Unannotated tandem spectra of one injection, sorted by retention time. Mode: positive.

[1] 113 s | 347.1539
Very strong (over 70%): [234.0658	206.0708	216.0551]
Strong (30 to 70%): [188.0601	139.0848]
Medium (10 to 30%): [301.1444	224.0814	233.0817]
Weak (up to 10%): [196.0954	315.1075	170.0492	161.0492	83.9766	319.1552]

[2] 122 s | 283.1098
Very strong (over 70%): [283.1098]
Strong (30 to 70%): [219.1112]
Medium (10 to 30%): [238.0619]
Weak (up to 10%): [192.0886	223.0943	177.0889	225.0741	265.1047	237.1222	164.0564	266.0922	99.0926	113.0352]

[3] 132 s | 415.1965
Very strong (over 70%): [213.0642]
Strong (30 to 70%): [225.1218]
Medium (10 to 30%): [197.1293]
Weak (up to 10%): [181.0978	132.1023	352.0382	175.0350	127.0733	397.1939]

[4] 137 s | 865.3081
Very strong (over 70%): [345.0770	317.0821]
Strong (30 to 70%): [335.0927	363.0878]
Medium (10 to 30%): [559.1888]
Weak (up to 10%): [299.0699	386.1036]

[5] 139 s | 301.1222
Very strong (over 70%): [130.0657]
Strong (30 to 70%): [284.1039	170.0607]
Medium (10 to 30%): [239.0823]
Weak (up to 10%): [242.0932	187.0873	169.0765	197.0717	155.0456	214.0984	186.1032	142.0842]

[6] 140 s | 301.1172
Very strong (over 70%): [130.0657]
Strong (30 to 70%): [284.1039	301.1172	170.0606]
Medium (10 to 30%): [239.0823]
Weak (up to 10%): [242.0947	187.0873	169.0764	197.0714	214.0994	155.0457	186.1035]

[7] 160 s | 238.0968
Very strong (over 70%): [197.1294]
Strong (30 to 70%): [238.0948]
Medium (10 to 30%): [195.1501	220.0771	98.0609]
Weak (up to 10%): [179.1189	161.1078	83.0613	210.0894	150.0919	169.1345	220.1459	139.1237	193.0972]

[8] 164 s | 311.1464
Very strong (over 70%): [311.1478	249.1079	253.1054]
Medium (10 to 30%): [213.1030]
Weak (up to 10%): [123.0423	223.0949	121.0630	195.0785	217.0819	163.0737	281.1343	181.0847]

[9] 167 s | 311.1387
Very strong (over 70%): [311.1377]
Strong (30 to 70%): [249.1078	163.0847]
Medium (10 to 30%): [267.1475]
Weak (up to 10%): [237.1369	223.1212	243.0748	221.1055	269.1406	265.1318	212.1188	253.1054	293.1386	217.0815]

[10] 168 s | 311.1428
Very strong (over 70%): [249.1079]
Strong (30 to 70%): [311.1449]
Medium (10 to 30%): [163.0849]
Weak (up to 10%): [269.1405	267.1476	212.1190	243.0750	223.1211	253.1055	237.1370	293.1396	217.0816	281.1346]

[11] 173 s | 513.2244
Very strong (over 70%): [241.0955	295.1161]
Medium (10 to 30%): [303.0667]
Weak (up to 10%): [257.0608	285.0555	275.0710	211.1451	181.0979	218.0775	295.1850	294.1805	323.1473	262.0399	155.0197]

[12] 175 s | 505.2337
Very strong (over 70%): [313.1080]
Strong (30 to 70%): [331.1187]
Medium (10 to 30%): [84.9606	285.1130	303.1237]
Weak (up to 10%): [295.0968	267.1022	336.1242	102.9710]

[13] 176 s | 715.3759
Very strong (over 70%): [313.1081]
Strong (30 to 70%): [331.1187]
Medium (10 to 30%): [84.9606	285.1131	505.2349]
Weak (up to 10%): [295.0970	303.1236	336.1240	267.1019	523.2454]

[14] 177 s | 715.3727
Very strong (over 70%): [313.1082]
Strong (30 to 70%): [331.1188]
Medium (10 to 30%): [505.2351	84.9606	285.1132]
Weak (up to 10%): [295.0970	303.1238	336.1241	267.1022]

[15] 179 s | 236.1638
Very strong (over 70%): [236.1644]
Strong (30 to 70%): [122.0971]
Medium (10 to 30%): [177.1393]
Weak (up to 10%): [175.1236	152.0796	195.1138	151.0759	191.1188	191.0824	98.0609	86.0974	133.0763	97.0656	148.0759]

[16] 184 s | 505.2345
Very strong (over 70%): [313.1081]
Strong (30 to 70%): [84.9606	331.1187]
Medium (10 to 30%): [285.1131	303.1238]
Weak (up to 10%): [295.0955	267.1023	102.9710	336.1243]

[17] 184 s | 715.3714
Very strong (over 70%): [313.1080]
Strong (30 to 70%): [331.1187]
Medium (10 to 30%): [84.9606	285.1130	505.2347]
Weak (up to 10%): [295.0968	303.1238	336.1239	267.1022	523.2452]

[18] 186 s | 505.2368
Very strong (over 70%): [313.1081]
Strong (30 to 70%): [331.1187	84.9606]
Medium (10 to 30%): [285.1131	303.1237]
Weak (up to 10%): [295.0968	336.1241	267.1025	102.9709]

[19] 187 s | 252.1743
Very strong (over 70%): [211.1445]
Strong (30 to 70%): [86.0971]
Medium (10 to 30%): [98.0606]
Weak (up to 10%): [183.1495]

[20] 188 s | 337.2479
Very strong (over 70%): [337.2471]
Medium (10 to 30%): [203.1550]
Weak (up to 10%): [135.0922	235.1312	160.0998	314.1110	84.9605]

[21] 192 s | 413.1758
Very strong (over 70%): [215.0799	413.1780]
Medium (10 to 30%): [94.0272	269.1367]
Weak (up to 10%): [383.1692	325.1995	181.0840	211.0950	365.1590	213.0698	245.1291	292.1355	281.1006	325.1627]

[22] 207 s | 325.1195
Very strong (over 70%): [325.1167]
Strong (30 to 70%): [195.0627]
Medium (10 to 30%): [147.0592	106.9991	307.1159]
Weak (up to 10%): [124.0256	118.0328	178.0361	157.0435	267.1209	145.0436	254.1293	307.1522	78.9679]

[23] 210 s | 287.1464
Very strong (over 70%): [163.0731]
Medium (10 to 30%): [181.0838	151.0732	225.1101	195.0996]
Weak (up to 10%): [246.1325	165.0889	186.0919	259.1447	120.0814	121.0848]

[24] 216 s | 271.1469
Very strong (over 70%): [100.0765	165.0889]
Strong (30 to 70%): [253.1175	212.1077	229.1343	186.0920]
Medium (10 to 30%): [271.1461	163.0732	211.1236	195.1002]
Weak (up to 10%): [209.1153	225.1223	172.0762	177.0893]

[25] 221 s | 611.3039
Very strong (over 70%): [293.1343]
Strong (30 to 70%): [279.1214	355.1714]
Medium (10 to 30%): [325.1606]
Weak (up to 10%): [217.0817	263.1235	249.1080	261.1082]

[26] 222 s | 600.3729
Very strong (over 70%): [268.1893	293.1343]
Medium (10 to 30%): [355.1716	325.1607]
Weak (up to 10%): [294.1371	217.0820	263.1237	249.1081	356.1750	261.1083]

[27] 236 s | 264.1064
Very strong (over 70%): [246.0960]
Strong (30 to 70%): [218.0802]
Medium (10 to 30%): [220.0958	246.0744]
Weak (up to 10%): [236.0906	264.1069	215.0772	228.0844	205.1706	217.0768	191.0691	219.0922]

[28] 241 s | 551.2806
Very strong (over 70%): [337.1606]
Strong (30 to 70%): [249.1079	325.1606]
Medium (10 to 30%): [293.1342	551.2798	205.0816]
Weak (up to 10%): [237.1078	369.1873	217.0817	261.1078]

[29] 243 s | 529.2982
Very strong (over 70%): [177.0890	207.0997]
Strong (30 to 70%): [165.0890	195.0997	283.1523	163.0732	239.1259]
Medium (10 to 30%): [269.1364	301.1631	253.1416	223.1310	209.1151	151.0734]
Weak (up to 10%): [271.1519]

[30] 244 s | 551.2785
Very strong (over 70%): [551.2795]
Strong (30 to 70%): [249.1080]
Medium (10 to 30%): [293.1343	165.0890	337.1606	325.1608	281.1343]
Weak (up to 10%): [195.0998	261.1082	295.1530	519.2534	217.0816	487.2278	446.2011]

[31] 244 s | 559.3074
Very strong (over 70%): [207.0998	177.0890]
Strong (30 to 70%): [283.1523	195.0997	163.0733]
Medium (10 to 30%): [165.0890	153.0890	269.1366	239.1259	301.1631	183.0997]
Weak (up to 10%): [151.0734	227.1260	253.1418]

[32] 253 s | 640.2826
Very strong (over 70%): [337.1607]
Strong (30 to 70%): [338.1633]
Medium (10 to 30%): [264.0753	263.1263	264.1300]
Weak (up to 10%): [399.1984	280.1891	400.2018	324.2153]

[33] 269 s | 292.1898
Very strong (over 70%): [292.1878]
Strong (30 to 70%): [247.1238]
Medium (10 to 30%): [274.1924]
Weak (up to 10%): [218.1180	236.1298	275.1189	191.1186	208.1453	228.0674	264.1024	190.0867	236.1072	123.0561	163.1234]

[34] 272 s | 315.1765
Very strong (over 70%): [177.0890]
Strong (30 to 70%): [163.0732	207.0997]
Medium (10 to 30%): [105.0706	201.1394]
Weak (up to 10%): [144.0449	239.1259	253.1415	256.1532	209.1153	283.1524	123.0811	194.0456]

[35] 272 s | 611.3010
Very strong (over 70%): [217.0817	325.1606	337.1606]
Strong (30 to 70%): [249.1079	551.2791	519.2529]
Medium (10 to 30%): [293.1346	487.2264	261.1078]
Weak (up to 10%): [187.0709	237.1080	205.0818	355.1710	369.1864]

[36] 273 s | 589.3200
Very strong (over 70%): [207.0997	177.0890]
Strong (30 to 70%): [163.0732	283.1522	225.1102	239.1258]
Medium (10 to 30%): [195.0997	269.1365	165.0890	301.1628	253.1415]
Weak (up to 10%): [151.0733	223.1309	209.1149]

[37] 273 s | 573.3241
Very strong (over 70%): [177.0889	207.0996	283.1522]
Medium (10 to 30%): [195.0996	165.0889	301.1627]
Weak (up to 10%): [315.1785	163.0732	239.1258	253.1415	269.1366	227.1254]

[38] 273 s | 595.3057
Very strong (over 70%): [337.1606]
Strong (30 to 70%): [369.1869	249.1079]
Medium (10 to 30%): [595.3050]

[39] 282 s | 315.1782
Very strong (over 70%): [177.0890]
Strong (30 to 70%): [207.0997]
Medium (10 to 30%): [163.0733]
Weak (up to 10%): [253.1416	284.2592	283.1524	256.1273	201.1396]

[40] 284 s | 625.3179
Very strong (over 70%): [367.1716]
Strong (30 to 70%): [337.1607	399.1978	625.3156	249.1080]
Medium (10 to 30%): [563.2796	369.1870	293.1343]
Weak (up to 10%): [261.1080	279.1185	595.3066	305.1342	217.0820	307.1507]

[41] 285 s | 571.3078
Very strong (over 70%): [177.0890	207.0997]
Strong (30 to 70%): [283.1523]
Medium (10 to 30%): [163.0733	165.0890	195.0997	151.0733	239.1259]
Weak (up to 10%): [301.1629	225.1102	253.1416	269.1365	315.1782]

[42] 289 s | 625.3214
Very strong (over 70%): [369.1872	337.1608]
Strong (30 to 70%): [563.2795	249.1080	595.3060]
Weak (up to 10%): [293.1345	261.1082	625.3121	217.0817	177.0892	165.0892	531.2527	325.1610	207.0996]

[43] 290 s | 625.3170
Very strong (over 70%): [369.1872]
Strong (30 to 70%): [337.1608]
Medium (10 to 30%): [249.1080	595.3058]
Weak (up to 10%): [563.2795]

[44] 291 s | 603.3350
Very strong (over 70%): [195.0997	177.0890	207.0997	165.0890]
Strong (30 to 70%): [283.1523]
Medium (10 to 30%): [163.0732	239.1258	301.1628]
Weak (up to 10%): [315.1786	269.1364	253.1415	227.1259	271.1520	241.1414]

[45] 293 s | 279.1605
Very strong (over 70%): [261.1493	159.0811]
Strong (30 to 70%): [279.1584	201.1281	201.0918]
Medium (10 to 30%): [243.1388	123.0811	147.0922	138.1364	189.0916	225.1282	95.0864	205.1353]
Weak (up to 10%): [219.1382]

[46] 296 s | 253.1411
Very strong (over 70%): [177.0890	253.1416]
Strong (30 to 70%): [193.1204]
Medium (10 to 30%): [209.1153	96.0565]
Weak (up to 10%): [191.1046	207.0922	223.1309	221.1156	180.0884	179.1046]

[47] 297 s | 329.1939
Very strong (over 70%): [193.1204	329.1943]
Strong (30 to 70%): [191.1046	223.1309]
Medium (10 to 30%): [221.1153	177.0890]
Weak (up to 10%): [253.1416	285.1678	96.0563	150.0780	179.1046	110.0720	180.0885	284.2504]

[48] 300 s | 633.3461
Very strong (over 70%): [177.0889	207.0996	163.0732]
Strong (30 to 70%): [283.1521	225.1101]
Medium (10 to 30%): [195.0996	239.1258	165.0889	269.1364	253.1414	301.1627	181.0838]
Weak (up to 10%): [223.1309	209.1151]

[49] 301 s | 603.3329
Very strong (over 70%): [207.0997	177.0890	195.0997]
Strong (30 to 70%): [165.0890	283.1523	239.1259	223.1310]
Medium (10 to 30%): [237.1103	253.1416	269.1366	163.0733	225.1102	313.1628	151.0732]

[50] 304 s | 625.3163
Very strong (over 70%): [337.1606]
Strong (30 to 70%): [249.1079	563.2792	595.3056]
Medium (10 to 30%): [293.1342	217.0816	261.1078	531.2532]
Weak (up to 10%): [369.1871	281.1344	325.1602]

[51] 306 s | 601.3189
Very strong (over 70%): [177.0890	207.0997]
Strong (30 to 70%): [283.1523]
Medium (10 to 30%): [163.0733	239.1259	301.1628]
Weak (up to 10%): [269.1367	225.1105	253.1416	195.0997	165.0890	223.1308	315.1779	477.2458]

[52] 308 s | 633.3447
Very strong (over 70%): [177.0890	207.0997]
Strong (30 to 70%): [283.1523	163.0733]
Medium (10 to 30%): [239.1259	225.1102	195.0997	269.1366	301.1628	253.1416	165.0890]
Weak (up to 10%): [315.1789	223.1308	209.1155]

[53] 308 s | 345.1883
Very strong (over 70%): [177.0890]
Strong (30 to 70%): [207.0997	163.0733	165.0890]
Medium (10 to 30%): [195.0998]
Weak (up to 10%): [239.1259	253.1415	283.1523	137.1079	123.0812	183.1137	241.1416	105.0342	284.2592]

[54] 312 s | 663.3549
Very strong (over 70%): [177.0891	207.0997]
Strong (30 to 70%): [163.0733	283.1523	225.1103]
Medium (10 to 30%): [239.1259	301.1631	269.1367	253.1417	195.0997]
Weak (up to 10%): [165.0891	223.1309	475.2290	209.1152]

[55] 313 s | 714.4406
Very strong (over 70%): [443.2242]
Medium (10 to 30%): [294.2050	381.1871]
Weak (up to 10%): [413.2134	383.2025	177.0890	207.0998]

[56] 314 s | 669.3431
Very strong (over 70%): [669.3423]
Strong (30 to 70%): [337.1609]
Medium (10 to 30%): [249.1080]
Weak (up to 10%): [165.0891	177.0891	207.0994	381.1865	293.1341	263.1992	142.9393	195.0998	261.1086	259.2276	383.1493]

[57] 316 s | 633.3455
Very strong (over 70%): [207.0998	177.0891]
Strong (30 to 70%): [163.0733	283.1523	195.0997]
Medium (10 to 30%): [239.1259	225.1104	165.0891	253.1415	269.1366	301.1628	223.1309]
Weak (up to 10%): [237.1100	315.1789]

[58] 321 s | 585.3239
Very strong (over 70%): [165.0890	195.0997	177.0890]
Strong (30 to 70%): [207.0997	283.1523]
Weak (up to 10%): [271.1521	253.1416	241.1416	301.1630	359.2054]

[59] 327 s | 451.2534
Very strong (over 70%): [177.0891]
Strong (30 to 70%): [207.0997	283.1523]
Medium (10 to 30%): [253.1416]
Weak (up to 10%): [301.1628	329.1944	377.2154	223.1308	193.1205	269.1368]

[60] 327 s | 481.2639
Very strong (over 70%): [177.0891	207.0998]
Strong (30 to 70%): [283.1524]
Medium (10 to 30%): [267.1210]
Weak (up to 10%): [253.1416	301.1629	359.2050	329.1946	237.1105	377.2158	297.1318	193.1206]

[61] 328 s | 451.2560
Very strong (over 70%): [177.0891	207.0997]
Strong (30 to 70%): [283.1523]
Medium (10 to 30%): [253.1416]
Weak (up to 10%): [301.1632	329.1947	123.0812	193.1203	223.1305	223.0951	377.2163	371.2772	245.1389	269.1361]

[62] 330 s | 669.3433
Very strong (over 70%): [669.3427]
Medium (10 to 30%): [337.1606	293.1343	177.0890	607.3058	249.1079]
Weak (up to 10%): [165.0890	207.0998	261.1080	575.2797	639.3321	367.1713	369.1873	399.1978]

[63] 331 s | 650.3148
Very strong (over 70%): [650.3185]
Strong (30 to 70%): [177.0891]
Medium (10 to 30%): [207.0997	163.0733	507.2598	178.0932	208.1030	622.3240	553.2657]
Weak (up to 10%): [335.1951	164.0779	284.1554	283.1524	285.1568]

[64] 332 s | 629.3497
Very strong (over 70%): [177.0890]
Strong (30 to 70%): [207.0997]
Medium (10 to 30%): [283.1523	163.0733	253.1417	239.1259]
Weak (up to 10%): [237.1103	191.0824	116.0713	209.1154	313.1632	301.1631	196.1705	223.1306]

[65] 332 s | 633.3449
Very strong (over 70%): [177.0890	207.0997	163.0733]
Strong (30 to 70%): [283.1522	225.1102]
Medium (10 to 30%): [239.1260	195.0999	269.1367	301.1629	253.1416	165.0891]
Weak (up to 10%): [223.1308	209.1152	315.1791]

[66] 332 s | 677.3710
Very strong (over 70%): [177.0890	207.0997]
Strong (30 to 70%): [283.1523	163.0732]
Medium (10 to 30%): [253.1416	239.1261]
Weak (up to 10%): [521.2721	223.1308	301.1628	237.1102	269.1366	209.1152	475.2293	255.1215]

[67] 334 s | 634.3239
Very strong (over 70%): [634.3233]
Medium (10 to 30%): [491.2646	335.1950	537.2700]
Weak (up to 10%): [606.3281	289.1896	112.0376	264.1579	243.0746	519.2584	334.2110	177.0891	340.1285	207.0995]

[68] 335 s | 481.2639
Very strong (over 70%): [177.0890	207.0997]
Strong (30 to 70%): [283.1523]
Medium (10 to 30%): [253.1416]
Weak (up to 10%): [329.1943	301.1629	359.2051	377.2158	223.1307	269.1367]

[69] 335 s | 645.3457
Very strong (over 70%): [177.0890	207.0997]
Strong (30 to 70%): [163.0733	283.1523]
Medium (10 to 30%): [269.1365	239.1259	253.1416]
Weak (up to 10%): [301.1629	223.1310	237.1103	521.2710	475.2291	225.1104	209.1152]

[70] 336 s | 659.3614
Very strong (over 70%): [177.0890	207.0997]
Strong (30 to 70%): [283.1523]
Medium (10 to 30%): [253.1417]
Weak (up to 10%): [163.0733	301.1628	223.1309	269.1366	237.1104	239.1259	475.2289	193.1205	445.2180	315.1786]

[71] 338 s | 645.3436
Very strong (over 70%): [177.0890	207.0997]
Strong (30 to 70%): [283.1522	163.0733]
Medium (10 to 30%): [269.1366	239.1259	253.1415	223.1309	475.2291]
Weak (up to 10%): [301.1631	237.1104	165.0890	195.0998	209.1151]

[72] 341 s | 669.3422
Very strong (over 70%): [337.1605]
Strong (30 to 70%): [325.1605	293.1342]
Medium (10 to 30%): [607.3055	261.1078	639.3320]

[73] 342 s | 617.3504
Very strong (over 70%): [207.0997	177.0890	195.0997]
Strong (30 to 70%): [165.0890	283.1523	237.1103	223.1309]
Medium (10 to 30%): [253.1417	239.1259	313.1628	269.1366	225.1102	271.1523]
Weak (up to 10%): [255.1208]

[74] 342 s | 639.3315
Very strong (over 70%): [337.1609]
Strong (30 to 70%): [325.1608	293.1343]
Medium (10 to 30%): [639.3286	233.1885]
Weak (up to 10%): [251.1990	217.0821	261.1083	353.1385]

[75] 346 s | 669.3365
Very strong (over 70%): [337.1607]
Strong (30 to 70%): [607.3058	281.2097	369.1871]
Medium (10 to 30%): [261.1080	309.1741	310.1773	229.2172	211.2065]
Weak (up to 10%): [212.2099	230.2206	95.0864	193.1958	109.1020]

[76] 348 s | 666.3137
Very strong (over 70%): [666.3135]
Strong (30 to 70%): [334.2113]
Medium (10 to 30%): [355.0914]
Weak (up to 10%): [523.2547	638.3190	569.2604	258.0382	449.2753	289.1900	335.1954	316.2008	551.2524	360.2264	622.3231]

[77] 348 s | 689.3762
Very strong (over 70%): [177.0891	207.0998]
Strong (30 to 70%): [283.1525]
Medium (10 to 30%): [253.1417	223.1308	301.1637	237.1104]
Weak (up to 10%): [163.0733	475.2284	269.1367	644.3336	196.1703	193.1201	353.1375]

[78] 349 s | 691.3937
Very strong (over 70%): [177.0891	207.0998]
Strong (30 to 70%): [163.0733	283.1524]
Medium (10 to 30%): [383.1490	239.1260	253.1416	353.1384]
Weak (up to 10%): [301.1627	142.9391	597.3244	269.1369	237.1104	209.1158]

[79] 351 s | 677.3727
Very strong (over 70%): [177.0890	207.0997]
Strong (30 to 70%): [283.1523]
Medium (10 to 30%): [301.1628	163.0733	253.1416	269.1365]
Weak (up to 10%): [239.1259	195.0998	315.1787	165.0891	225.1102]

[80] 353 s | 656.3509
Very strong (over 70%): [251.1990]
Strong (30 to 70%): [331.1560]
Medium (10 to 30%): [233.1884]

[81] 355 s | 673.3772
Very strong (over 70%): [251.1991]
Strong (30 to 70%): [331.1560	240.2330	365.2788]
Medium (10 to 30%): [233.1885	307.2729]
Weak (up to 10%): [262.2150	126.0531	576.3355	343.2969	383.1424	384.1451	366.1351	365.1318]

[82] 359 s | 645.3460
Very strong (over 70%): [177.0889	207.0996]
Strong (30 to 70%): [283.1522]
Medium (10 to 30%): [163.0732	253.1415]
Weak (up to 10%): [269.1364	301.1627	239.1259	267.1208	193.0839]

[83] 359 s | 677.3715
Very strong (over 70%): [177.0889	207.0996]
Strong (30 to 70%): [283.1521]
Medium (10 to 30%): [301.1627	163.0732	269.1364	253.1415	239.1257]
Weak (up to 10%): [315.1784	345.1892]

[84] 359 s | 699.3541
Very strong (over 70%): [637.3164	337.1606	367.1714]
Strong (30 to 70%): [369.1872	399.1977]
Medium (10 to 30%): [261.1079	607.3057	291.1186	293.1344]
Weak (up to 10%): [651.3328	325.1607	575.2787	305.1352	639.3319]

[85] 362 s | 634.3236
Very strong (over 70%): [634.3238]
Medium (10 to 30%): [491.2649	537.2704]
Weak (up to 10%): [335.1954	606.3288	289.1898	243.0749	519.2593	360.2271	112.0377	475.2856	264.1579	225.0642	334.2112]

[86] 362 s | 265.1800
Very strong (over 70%): [265.1782	137.0967	247.1697]
Strong (30 to 70%): [149.0604	219.1750	109.1020	229.1596]
Medium (10 to 30%): [95.0864	111.0812	247.1330	219.1397	211.1492	123.0811	81.0708]

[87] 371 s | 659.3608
Very strong (over 70%): [177.0887	207.0993]
Medium (10 to 30%): [283.1519	163.0730]
Weak (up to 10%): [253.1412	239.1255	269.1361	301.1623]

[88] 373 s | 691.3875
Very strong (over 70%): [177.0889	207.0996]
Strong (30 to 70%): [283.1522]
Medium (10 to 30%): [163.0732]
Weak (up to 10%): [253.1415	239.1259	269.1365	597.3237	301.1628	359.2049	237.1102	329.1944]

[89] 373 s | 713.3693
Very strong (over 70%): [651.3322]
Strong (30 to 70%): [337.1607]
Medium (10 to 30%): [369.1870	177.0890	683.3584]
Weak (up to 10%): [207.0997	413.2133	261.1079	293.1340]

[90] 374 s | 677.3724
Very strong (over 70%): [207.0999	177.0891]
Strong (30 to 70%): [283.1525]
Medium (10 to 30%): [163.0734	195.0998	253.1419	239.1260	269.1367	165.0891	301.1635]
Weak (up to 10%): [237.1107	223.1313	313.1631	225.1108]

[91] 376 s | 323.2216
Very strong (over 70%): [323.2198]
Medium (10 to 30%): [109.1020	95.0864	123.0812	81.0708	123.1175	97.1020]
Weak (up to 10%): [207.2118	121.1018	83.0865	107.0864	225.2224	305.2112	137.1331]

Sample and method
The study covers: Epicoccum, Bacillus
Mass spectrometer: Q Exactive
Preparation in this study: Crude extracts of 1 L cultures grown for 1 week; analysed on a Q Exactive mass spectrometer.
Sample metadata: time: 1 week; material: crude extract of culture
Study: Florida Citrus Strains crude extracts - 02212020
